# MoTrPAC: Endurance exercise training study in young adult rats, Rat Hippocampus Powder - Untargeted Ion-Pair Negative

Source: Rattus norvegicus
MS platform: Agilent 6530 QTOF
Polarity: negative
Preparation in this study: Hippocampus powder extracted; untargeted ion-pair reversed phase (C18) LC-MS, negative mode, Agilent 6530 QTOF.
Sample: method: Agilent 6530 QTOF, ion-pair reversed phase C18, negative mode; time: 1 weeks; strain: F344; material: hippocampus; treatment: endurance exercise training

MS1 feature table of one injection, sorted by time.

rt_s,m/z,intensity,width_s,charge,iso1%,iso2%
868,1175.030,1.3e3,9,-,-,-
868,1050.023,1.3e3,23,-,-,-
868,493.292,1.2e3,6,-,-,-
868,972.023,1.1e3,18,-,-,-
868,1093.025,1.1e3,10,-,-,-
868,928.013,1.1e3,8,-,-,-
868,965.009,1.1e3,15,-,-,-
869,1040.022,2.3e3,7,-,-,-
869,872.012,2.2e3,4,-,-,-
869,1138.032,1.8e3,25,-,-,-
869,1114.023,1.8e3,18,1,78,-
869,1160.042,1.7e3,9,-,-,-
869,468.281,1.7e3,20,-,-,-
869,1192.036,1.7e3,22,-,-,-
869,1152.025,1.7e3,11,-,-,-
869,1066.028,1.6e3,8,-,-,-
869,625.369,1.5e3,6,-,-,-
869,1186.028,1.5e3,5,1,96,-
869,1078.026,1.4e3,9,-,-,-
869,1111.018,1.4e3,14,-,-,-
869,574.299,1.3e3,6,-,-,-
869,1169.026,1.2e3,5,-,-,-
869,1023.020,1.1e3,18,-,-,-
869,974.024,1.0e3,9,-,-,-
869,940.006,1.0e3,5,-,-,-
869,1147.038,1.0e3,6,-,-,-
870,511.282,1.8e3,6,-,-,-
870,1110.028,1.8e3,20,-,-,-
870,489.357,1.8e3,4,-,-,-
870,1194.030,1.7e3,7,1,78,-
870,1086.033,1.5e3,12,-,-,-
870,1182.042,1.5e3,12,1,94,101
870,1132.038,1.5e3,13,-,-,-
870,1168.038,1.5e3,23,-,-,-
870,390.305,1.4e3,4,-,-,-
870,1193.025,1.4e3,7,-,-,-
870,1074.031,1.4e3,24,-,-,-
870,1118.024,1.4e3,6,-,-,-
870,1161.030,1.3e3,21,1,116,99
870,512.297,1.3e3,6,-,-,-
870,1036.027,1.3e3,20,-,-,-
870,1067.009,1.2e3,5,-,-,-
870,472.332,1.2e3,8,-,-,-
870,1012.015,1.2e3,15,1,80,-
870,948.012,1.2e3,10,-,-,-
870,469.281,1.2e3,11,-,-,-
870,998.027,1.1e3,7,-,-,-
870,1073.018,1.1e3,8,-,-,-
871,1090.038,1.9e3,22,1,55,-
871,1058.022,1.4e3,13,-,-,-
871,1035.008,1.1e3,11,-,-,-
872,573.306,2.6e3,11,-,-,-
872,1166.035,1.9e3,21,-,-,-
872,493.329,1.9e3,21,-,-,-
872,1186.042,1.7e3,14,-,-,-
872,1139.033,1.6e3,9,1,92,-
872,1116.035,1.6e3,11,-,-,-
872,1194.052,1.5e3,15,-,-,-
872,1002.029,1.2e3,17,-,-,-
872,970.025,1.2e3,10,-,-,-
872,938.022,1.1e3,6,-,-,-
872,999.016,1.1e3,19,-,-,-
872,934.015,1.1e3,14,-,-,-
872,964.019,1.0e3,9,-,-,-
873,886.042,2.6e3,5,-,-,-
873,555.313,2.3e3,6,-,-,-
873,471.264,2.1e3,8,-,-,-
873,1056.031,1.7e3,5,-,-,-
873,1154.039,1.6e3,22,-,-,-
873,1118.037,1.6e3,12,-,-,-
873,1030.030,1.5e3,18,-,-,-
873,1138.050,1.4e3,9,-,-,-
873,1178.046,1.4e3,7,-,-,-
873,1080.036,1.4e3,16,-,-,-
873,1054.035,1.3e3,5,-,-,-
873,998.039,1.3e3,9,-,-,-
873,1102.041,1.2e3,14,-,-,-
873,1127.031,1.2e3,8,-,-,-
873,1067.039,1.1e3,12,-,-,-
873,1017.021,1.1e3,18,1,100,-
873,562.362,1.1e3,15,-,-,-
873,942.018,9.8e2,11,1,70,-
874,309.172,4.5e3,5,-,-,-
874,389.309,3.9e3,34,-,-,-
874,977.589,3.3e3,8,1,63,23
874,599.340,2.4e3,6,-,-,-
874,484.277,2.4e3,13,-,-,-
874,933.556,2.0e3,8,-,-,-
874,584.331,1.8e3,8,-,-,-
874,1164.031,1.6e3,23,-,-,-
874,1028.028,1.5e3,12,-,-,-
874,1016.033,1.4e3,12,-,-,-
874,1068.029,1.3e3,21,-,-,-
874,1123.024,1.3e3,10,-,-,-
874,477.308,1.0e3,16,-,-,-
874,978.028,1.0e3,20,-,-,-
874,389.252,1.0e3,5,-,-,-
875,574.307,1.7e3,17,-,-,-
875,521.331,1.6e3,6,-,-,-
875,512.306,1.2e3,13,-,-,-
875,573.369,1.2e3,4,-,-,-
875,1182.051,1.1e3,11,-,-,-
876,981.007,4.5e3,10,-,-,-
876,980.558,4.3e3,11,-,-,-
876,643.360,2.2e3,5,-,-,-
876,892.497,2.1e3,7,1,58,-
876,889.533,1.8e3,7,-,-,-
876,687.384,1.6e3,6,-,-,-
876,1034.002,1.5e3,12,-,-,-
876,1156.035,1.5e3,16,-,-,-
876,1138.014,1.5e3,11,-,-,-
876,1176.030,1.4e3,12,1,73,-
876,1042.023,1.4e3,20,-,-,-
876,848.475,1.4e3,14,-,-,-
876,1060.013,1.4e3,9,-,-,-
876,1120.021,1.3e3,7,-,-,-
876,565.348,1.3e3,10,-,-,-
876,1006.020,1.2e3,7,-,-,-
876,994.012,1.2e3,12,-,-,-
876,588.318,1.2e3,9,-,-,-
876,1132.026,1.1e3,20,-,-,-
876,551.323,1.1e3,32,-,-,-
876,823.604,1.1e3,10,-,-,-
877,279.163,3.2e3,7,-,-,-
877,936.539,3.0e3,9,1,47,33
877,1070.622,2.8e3,10,-,-,-
877,892.512,2.5e3,9,1,49,-
877,498.295,1.8e3,14,-,-,-
877,543.368,1.8e3,7,-,-,-
877,1188.049,1.5e3,6,-,-,-
877,760.434,1.4e3,8,-,-,-
877,1062.018,1.4e3,15,-,-,-
877,1122.029,1.4e3,13,-,-,-
877,970.011,1.3e3,14,-,-,-
877,982.571,1.1e3,15,-,-,-
877,1137.034,1.1e3,10,-,-,-
877,1087.028,1.0e3,8,-,-,-
877,956.006,9.9e2,5,-,-,-
877,934.563,9.9e2,9,-,-,-
878,496.295,4.6e3,4,-,-,-
878,227.202,4.4e3,6,-,-,-
878,900.049,3.0e3,4,-,-,-
878,573.317,2.4e3,16,-,-,-
878,745.469,2.4e3,8,-,-,-
878,848.485,2.1e3,9,-,-,-
878,1088.030,1.9e3,13,-,-,-
878,804.459,1.8e3,8,-,-,-
878,1170.683,1.6e3,9,-,-,-
878,1040.037,1.6e3,26,-,-,-
878,1114.050,1.5e3,7,-,-,-
878,1190.025,1.5e3,9,-,-,-
878,505.342,1.5e3,7,-,-,-
878,1070.022,1.4e3,23,-,-,-
878,767.446,1.4e3,4,-,-,-
878,391.290,1.3e3,4,-,-,-
878,1174.039,1.3e3,7,-,-,-
878,1020.020,1.2e3,23,-,-,-
878,950.555,1.1e3,9,-,-,-
878,472.003,1.1e3,7,-,-,-
878,1052.038,1.1e3,8,-,-,-
879,623.335,3.9e3,10,1,57,-
879,557.426,3.8e3,7,1,37,-
879,227.199,3.3e3,10,-,-,-
879,645.317,3.1e3,10,-,-,-
879,586.325,2.1e3,31,1,46,-
879,518.261,2.0e3,12,-,-,-
879,1082.625,1.7e3,8,-,-,-
879,554.451,1.7e3,6,-,-,-
879,1038.601,1.6e3,5,1,66,-
879,132.922,1.6e3,14,-,-,-
879,143.991,1.5e3,15,-,-,-
879,881.540,1.4e3,5,-,-,-
879,1128.026,1.4e3,13,-,-,-
879,1134.017,1.4e3,8,-,-,-
879,1170.669,1.2e3,7,-,-,-
879,1160.029,1.2e3,14,-,-,-
879,647.318,1.2e3,20,-,-,-
879,1014.011,1.2e3,15,-,-,-
879,825.555,1.2e3,4,-,-,-
879,1094.033,1.1e3,8,-,-,-
879,1187.026,1.1e3,8,-,-,-
879,1127.657,1.1e3,4,-,-,-
879,587.320,1.0e3,10,-,-,-
879,1116.013,1.0e3,8,-,-,-
880,353.200,3.5e3,6,-,-,-
880,821.032,2.4e3,10,-,-,-
880,749.468,2.4e3,6,-,-,-
880,815.279,2.3e3,6,-,-,-
880,632.278,2.2e3,27,-,-,-
880,705.443,2.2e3,7,-,-,-
880,906.007,2.0e3,10,-,-,-
880,793.494,1.9e3,7,-,-,-
880,478.149,1.8e3,10,-,-,-
880,990.996,1.7e3,6,-,-,-
880,506.204,1.7e3,5,-,-,-
880,374.163,1.6e3,7,-,-,-
880,1066.015,1.4e3,12,-,-,-
880,880.443,1.4e3,10,-,-,-
880,554.295,1.3e3,7,-,-,-
880,661.413,1.3e3,6,-,-,-
